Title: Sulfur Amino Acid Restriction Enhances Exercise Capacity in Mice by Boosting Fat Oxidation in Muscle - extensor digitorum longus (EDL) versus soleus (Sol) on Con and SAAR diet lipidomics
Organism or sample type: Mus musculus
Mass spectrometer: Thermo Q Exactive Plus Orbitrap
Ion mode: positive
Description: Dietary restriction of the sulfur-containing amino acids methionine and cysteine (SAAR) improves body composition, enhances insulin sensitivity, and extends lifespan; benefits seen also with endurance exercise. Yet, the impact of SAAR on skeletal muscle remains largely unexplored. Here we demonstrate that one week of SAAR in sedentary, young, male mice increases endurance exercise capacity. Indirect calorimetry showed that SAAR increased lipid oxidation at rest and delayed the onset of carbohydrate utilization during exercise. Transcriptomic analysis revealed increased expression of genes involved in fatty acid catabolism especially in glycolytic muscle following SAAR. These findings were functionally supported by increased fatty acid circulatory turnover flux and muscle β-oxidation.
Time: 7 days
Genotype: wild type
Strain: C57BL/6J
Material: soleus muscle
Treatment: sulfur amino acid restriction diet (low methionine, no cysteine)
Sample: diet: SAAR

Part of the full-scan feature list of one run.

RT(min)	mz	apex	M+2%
7.37	690.480	1.4e5	-
7.37	452.321	1.3e5	-
7.37	316.199	1.2e5	-
7.40	382.295	6.2e5	-
7.40	454.389	4.0e5	-
7.40	438.357	2.9e5	-
7.40	704.515	2.7e5	-
7.40	408.347	2.6e5	-
7.40	394.331	2.6e5	-
7.40	429.318	2.4e5	-
7.40	473.345	2.3e5	-
7.40	407.336	2.0e5	-
7.40	261.148	1.9e5	-
7.40	356.279	1.7e5	-
7.40	293.211	1.5e5	-
7.40	275.258	1.5e5	-
7.40	355.215	1.4e5	-
7.40	369.300	1.4e5	-
7.40	253.143	1.1e5	-
7.42	363.310	5.8e5	-
7.42	906.672	4.8e5	-
7.42	336.310	4.7e5	-
7.42	423.241	4.4e5	-
7.42	339.253	3.9e5	-
7.42	416.267	3.8e5	-
7.42	426.342	3.6e5	-
7.42	400.342	2.8e5	-
7.42	428.373	2.4e5	-
7.42	377.266	2.4e5	-
7.42	311.258	2.3e5	-
7.42	678.442	2.3e5	-
7.42	421.223	2.1e5	-
7.42	465.249	2.0e5	-
7.42	357.147	2.0e5	-
7.42	275.237	1.8e5	-
7.42	646.453	1.2e5	-
7.42	510.379	9.4e4	-
7.42	570.436	8.9e4	-
7.44	297.082	6.2e5	-
7.44	445.223	4.7e5	-
7.44	660.489	3.7e5	-
7.44	309.206	3.5e5	-
7.44	299.061	3.5e5	-
7.44	337.075	2.8e5	-
7.44	333.206	2.6e5	-
7.44	281.051	2.4e5	-
7.44	467.205	2.1e5	-
7.44	309.278	2.1e5	-
7.44	472.363	2.0e5	-
7.44	365.289	1.9e5	-
7.44	291.268	1.9e5	-
7.44	255.231	1.7e5	-
7.44	335.165	1.7e5	-
7.44	420.347	1.0e5	-
7.44	584.415	9.7e4	-
7.47	616.463	4.9e5	-
7.47	382.316	3.5e5	-
7.47	440.337	3.4e5	-
7.47	323.258	2.6e5	-
7.47	752.515	2.1e5	-
7.47	376.284	1.7e5	-
7.47	344.243	1.5e5	-
7.47	598.452	1.2e5	-
7.47	602.427	1.2e5	-
7.47	350.269	1.1e5	-
7.47	586.431	1.1e5	-
7.47	510.415	1.0e5	-
7.47	598.395	9.1e4	-
7.49	354.264	5.1e5	-
7.49	287.200	4.5e5	-
7.49	358.295	4.1e5	-
7.49	307.263	3.9e5	-
7.49	720.411	3.7e5	-
7.49	329.174	2.3e5	-
7.49	470.384	2.1e5	-
7.49	364.284	2.0e5	-
7.49	406.331	1.8e5	-
7.49	279.195	1.7e5	-
7.49	392.316	1.5e5	-
7.49	322.237	1.3e5	-
7.49	482.384	1.1e5	-
7.49	363.250	1.1e5	-
7.49	326.305	1.0e5	-
7.49	430.352	1.0e5	-
7.49	540.353	9.4e4	-
7.49	411.310	9.1e4	-
7.49	274.224	8.6e4	-
7.52	572.437	6.2e5	-
7.52	267.174	3.4e5	-
7.52	708.489	3.3e5	-
7.52	964.714	3.1e5	-
7.52	269.190	3.1e5	-
7.52	725.365	1.8e5	-
7.52	284.177	1.6e5	-
7.52	377.196	1.6e5	-
7.52	318.300	1.5e5	-
7.52	526.410	1.3e5	-
7.52	491.374	1.3e5	-
7.52	403.201	1.1e5	-
7.52	257.153	1.0e5	-
